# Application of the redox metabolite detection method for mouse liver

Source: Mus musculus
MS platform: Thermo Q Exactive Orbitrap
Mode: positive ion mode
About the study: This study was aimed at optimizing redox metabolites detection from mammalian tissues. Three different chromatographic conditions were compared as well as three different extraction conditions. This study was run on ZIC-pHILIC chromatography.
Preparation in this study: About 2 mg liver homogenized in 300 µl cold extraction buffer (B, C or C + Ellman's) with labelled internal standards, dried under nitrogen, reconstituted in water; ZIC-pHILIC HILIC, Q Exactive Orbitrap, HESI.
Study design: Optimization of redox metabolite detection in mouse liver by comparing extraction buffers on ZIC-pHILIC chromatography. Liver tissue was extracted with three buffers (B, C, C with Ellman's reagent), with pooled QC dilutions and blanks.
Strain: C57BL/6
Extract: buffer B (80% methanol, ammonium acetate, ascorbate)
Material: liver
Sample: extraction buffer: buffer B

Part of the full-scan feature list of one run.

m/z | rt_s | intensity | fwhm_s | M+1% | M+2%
584.757 | 1202 | 2.8e4 | 11 | - | -
302.902 | 1202 | 2.8e4 | 15 | - | -
418.856 | 1202 | 2.7e4 | 9 | - | -
218.042 | 1202 | 2.4e4 | 12 | - | -
166.086 | 1202 | 2.4e4 | 50 | - | -
161.092 | 1202 | 1.9e4 | 23 | - | -
685.202 | 1202 | 1.9e4 | 39 | - | -
184.920 | 1203 | 1.8e5 | 15 | - | -
372.830 | 1203 | 1.1e5 | 11 | - | -
139.018 | 1203 | 7.1e4 | 20 | - | -
412.822 | 1203 | 5.9e4 | 15 | - | -
284.867 | 1203 | 5.4e4 | 11 | - | -
224.912 | 1203 | 5.2e4 | 14 | - | -
478.794 | 1203 | 4.8e4 | 11 | - | -
196.938 | 1203 | 4.6e4 | 18 | - | -
518.786 | 1203 | 4.1e4 | 9 | - | -
222.917 | 1203 | 3.3e4 | 11 | - | -
446.796 | 1203 | 3.1e4 | 17 | - | -
106.086 | 1203 | 3.0e4 | 113 | - | -
378.872 | 1203 | 2.6e4 | 14 | - | -
534.760 | 1203 | 2.5e4 | 6 | 96 | -
434.830 | 1203 | 2.5e4 | 12 | - | -
224.084 | 1203 | 2.1e4 | 12 | - | -
244.190 | 1203 | 2.0e4 | 71 | - | -
312.892 | 1203 | 2.0e4 | 6 | - | -
218.896 | 1205 | 8.9e4 | 18 | - | -
177.140 | 1205 | 6.1e4 | 33 | - | -
177.157 | 1205 | 5.8e4 | 48 | - | -
494.768 | 1205 | 5.0e4 | 9 | - | -
350.848 | 1205 | 4.4e4 | 11 | - | -
406.804 | 1205 | 3.6e4 | 15 | - | -
308.856 | 1205 | 2.9e4 | 12 | - | -
355.105 | 1205 | 2.5e4 | 27 | - | -
121.101 | 1205 | 2.2e4 | 29 | - | -
612.181 | 1205 | 2.1e4 | 66 | - | -
137.096 | 1205 | 2.0e4 | 17 | - | -
88.112 | 1205 | 2.0e4 | 39 | - | -
388.804 | 1206 | 8.5e4 | 15 | - | -
428.796 | 1206 | 7.2e4 | 11 | - | -
268.863 | 1206 | 3.5e4 | 17 | - | -
202.918 | 1206 | 3.2e4 | 15 | - | -
108.044 | 1206 | 2.1e4 | 30 | - | -
510.742 | 1208 | 5.0e4 | 11 | - | -
234.923 | 1208 | 4.9e4 | 17 | - | -
340.833 | 1208 | 4.2e4 | 20 | - | -
312.900 | 1208 | 3.7e4 | 18 | - | -
122.096 | 1208 | 1.9e4 | 17 | - | -
200.894 | 1209 | 1.8e5 | 24 | - | -
322.832 | 1209 | 1.7e5 | 23 | - | -
284.837 | 1209 | 7.9e4 | 21 | - | -
300.841 | 1209 | 4.6e4 | 17 | - | -
324.830 | 1209 | 3.7e4 | 27 | - | -
202.892 | 1209 | 3.2e4 | 23 | - | -
422.778 | 1209 | 3.0e4 | 21 | - | -
344.840 | 1209 | 2.1e4 | 24 | - | -
214.180 | 1209 | 1.9e4 | 11 | - | -
444.770 | 1211 | 5.7e4 | 14 | - | -
526.716 | 1211 | 4.0e4 | 18 | - | -
450.804 | 1211 | 2.6e4 | 12 | - | -
626.665 | 1212 | 2.5e4 | 8 | - | -
316.868 | 1212 | 2.5e4 | 24 | - | -
218.891 | 1212 | 2.1e4 | 21 | - | -
406.776 | 1214 | 2.9e4 | 26 | - | -
462.742 | 1214 | 2.7e4 | 23 | - | -
444.796 | 1214 | 2.7e4 | 45 | - | -
354.825 | 1214 | 2.6e4 | 17 | - | -
466.778 | 1214 | 2.6e4 | 20 | - | -
504.734 | 1214 | 2.5e4 | 23 | - | -
404.777 | 1215 | 8.3e4 | 30 | - | -
98.984 | 1215 | 3.6e4 | 21 | - | -
382.796 | 1217 | 7.6e4 | 47 | - | -
566.733 | 1217 | 2.4e4 | 18 | - | -
231.159 | 1217 | 2.3e4 | 8 | - | -
338.806 | 1218 | 1.7e5 | 47 | - | -
642.639 | 1218 | 2.6e4 | 30 | - | -
114.055 | 1218 | 2.0e4 | 42 | - | -
460.744 | 1220 | 4.7e4 | 35 | - | -
542.690 | 1220 | 4.2e4 | 30 | - | -
336.810 | 1220 | 3.2e4 | 38 | - | -
560.690 | 1220 | 2.7e4 | 17 | - | -
320.836 | 1220 | 1.9e4 | 21 | - | -
544.689 | 1221 | 2.3e4 | 8 | - | -
153.132 | 1221 | 2.0e4 | 20 | - | -
476.718 | 1223 | 5.2e4 | 42 | - | -
422.749 | 1223 | 4.4e4 | 21 | - | -
176.872 | 1223 | 3.4e4 | 26 | - | -
484.750 | 1223 | 2.3e4 | 9 | - | -
177.112 | 1223 | 2.1e4 | 33 | - | -
420.751 | 1224 | 1.1e5 | 42 | - | -
558.664 | 1224 | 5.2e4 | 29 | - | -
84.044 | 1224 | 1.9e4 | 14 | - | -
250.843 | 1226 | 9.6e4 | 42 | - | -
384.794 | 1226 | 2.6e4 | 21 | - | -
252.841 | 1226 | 2.4e4 | 24 | - | -
237.169 | 1226 | 2.0e4 | 27 | - | -
535.265 | 1226 | 1.9e4 | 15 | - | -
129.091 | 1226 | 1.9e4 | 47 | - | -
109.076 | 1226 | 1.9e4 | 11 | - | -
300.811 | 1227 | 1.3e5 | 41 | - | -
218.866 | 1227 | 6.7e4 | 42 | - | -
520.708 | 1227 | 4.8e4 | 27 | - | -
576.699 | 1227 | 3.4e4 | 26 | - | -
658.615 | 1227 | 3.2e4 | 26 | - | -
682.662 | 1227 | 3.1e4 | 32 | - | -
620.662 | 1227 | 2.8e4 | 32 | - | -
376.803 | 1227 | 2.6e4 | 41 | - | -
782.619 | 1227 | 2.6e4 | 30 | - | -
376.787 | 1229 | 8.1e4 | 29 | - | -
460.770 | 1229 | 5.7e4 | 27 | - | -
260.857 | 1229 | 5.4e4 | 44 | - | -
498.726 | 1229 | 5.3e4 | 29 | - | -
536.681 | 1229 | 4.7e4 | 15 | - | -
660.682 | 1229 | 4.1e4 | 21 | - | -
482.752 | 1229 | 3.6e4 | 47 | - | -
514.700 | 1229 | 3.2e4 | 26 | - | -
560.661 | 1229 | 3.2e4 | 32 | - | -
644.708 | 1229 | 2.4e4 | 36 | - | -
600.680 | 1229 | 2.3e4 | 21 | - | -
118.050 | 1229 | 2.3e4 | 26 | - | -
614.656 | 1229 | 2.0e4 | 21 | - | -
177.141 | 1230 | 6.7e4 | 32 | - | -
332.789 | 1230 | 5.6e4 | 39 | - | -
452.699 | 1230 | 4.6e4 | 23 | - | -
234.840 | 1230 | 4.5e4 | 29 | - | -
138.919 | 1230 | 4.0e4 | 35 | - | -
416.741 | 1230 | 3.7e4 | 32 | - | -
760.637 | 1230 | 2.5e4 | 24 | - | -
360.814 | 1232 | 4.3e4 | 39 | - | -
462.768 | 1232 | 1.9e4 | 8 | - | -
774.545 | 1233 | 2.5e4 | 11 | - | -
674.587 | 1233 | 2.1e4 | 27 | - | -
338.832 | 1233 | 2.0e4 | 32 | - | -
215.104 | 1235 | 1.6e5 | 45 | - | -
96.928 | 1235 | 1.0e5 | 35 | - | -
356.778 | 1235 | 7.1e4 | 35 | - | -
139.018 | 1235 | 5.0e4 | 32 | - | -
388.755 | 1235 | 4.4e4 | 29 | - | -
278.829 | 1235 | 3.7e4 | 33 | - | -
538.680 | 1235 | 2.6e4 | 20 | - | -
288.006 | 1235 | 2.4e4 | 36 | - | -
245.978 | 1235 | 2.3e4 | 33 | - | -
354.780 | 1236 | 1.9e5 | 36 | - | -
232.842 | 1236 | 1.7e5 | 32 | - | -
243.980 | 1236 | 1.4e5 | 38 | - | -
316.785 | 1236 | 1.0e5 | 32 | - | -
398.770 | 1236 | 8.7e4 | 36 | - | -
414.744 | 1236 | 7.0e4 | 27 | - | -
254.865 | 1236 | 5.4e4 | 39 | - | -
180.872 | 1236 | 4.5e4 | 36 | - | -
492.692 | 1236 | 4.4e4 | 30 | - | -
400.768 | 1236 | 4.1e4 | 32 | - | -
638.699 | 1236 | 3.8e4 | 21 | - | -
476.744 | 1236 | 3.7e4 | 33 | - | -
598.681 | 1236 | 3.7e4 | 24 | - | -
228.886 | 1236 | 3.7e4 | 26 | - | -
636.637 | 1236 | 3.5e4 | 21 | - | -
98.984 | 1236 | 3.4e4 | 26 | - | -
576.635 | 1236 | 2.7e4 | 29 | - | -
290.832 | 1236 | 2.6e4 | 20 | - | -
798.593 | 1236 | 2.5e4 | 24 | - | -
302.809 | 1236 | 2.4e4 | 8 | - | -
470.701 | 1236 | 2.2e4 | 30 | - | -
640.698 | 1236 | 2.2e4 | 14 | - | -
334.787 | 1236 | 2.0e4 | 29 | - | -
820.575 | 1236 | 2.0e4 | 11 | - | -
418.756 | 1236 | 1.9e4 | 24 | - | -
370.753 | 1238 | 1.1e5 | 29 | - | -
436.725 | 1238 | 1.1e5 | 30 | - | -
276.831 | 1238 | 1.0e5 | 32 | - | -
438.723 | 1238 | 4.9e4 | 35 | - | -
560.726 | 1238 | 4.8e4 | 33 | - | -
622.726 | 1238 | 4.4e4 | 26 | - | -
372.752 | 1238 | 4.1e4 | 27 | - | -
574.637 | 1238 | 3.7e4 | 23 | - | -
478.715 | 1238 | 3.1e4 | 36 | - | -
698.637 | 1238 | 3.0e4 | 27 | - | -
454.697 | 1238 | 2.8e4 | 20 | - | -
562.724 | 1238 | 2.8e4 | 29 | - | -
720.620 | 1238 | 2.8e4 | 24 | - | -
176.872 | 1238 | 2.7e4 | 17 | - | -
494.689 | 1238 | 2.6e4 | 27 | - | -
478.743 | 1238 | 2.3e4 | 21 | - | -
176.868 | 1238 | 2.3e4 | 20 | - | -
624.724 | 1238 | 1.9e4 | 15 | - | -
198.923 | 1239 | 6.8e4 | 38 | - | -
582.708 | 1239 | 3.0e4 | 15 | - | -
576.664 | 1239 | 2.5e4 | 33 | - | -
606.752 | 1239 | 2.4e4 | 38 | - | -
195.138 | 1241 | 2.3e4 | 23 | - | -
454.726 | 1242 | 4.5e4 | 38 | - | -
680.600 | 1242 | 2.2e4 | 23 | - | -
544.752 | 1244 | 3.7e4 | 41 | - | -
378.785 | 1244 | 3.1e4 | 30 | - | -
685.201 | 1244 | 2.0e4 | 9 | - | -
458.748 | 1244 | 1.9e4 | 32 | - | -
172.919 | 1245 | 6.1e4 | 48 | - | -
218.891 | 1245 | 2.6e4 | 12 | - | -
151.075 | 1245 | 2.3e4 | 53 | - | -
612.180 | 1247 | 2.6e4 | 35 | - | -
384.794 | 1247 | 2.2e4 | 17 | - | -
406.775 | 1247 | 2.1e4 | 15 | - | -
210.112 | 1247 | 1.9e4 | 15 | - | -
466.778 | 1248 | 2.1e4 | 12 | - | -
179.128 | 1248 | 2.1e4 | 11 | - | -
252.841 | 1250 | 2.3e4 | 14 | - | -
189.149 | 1250 | 2.0e4 | 11 | - | -
177.159 | 1253 | 2.2e4 | 6 | - | -
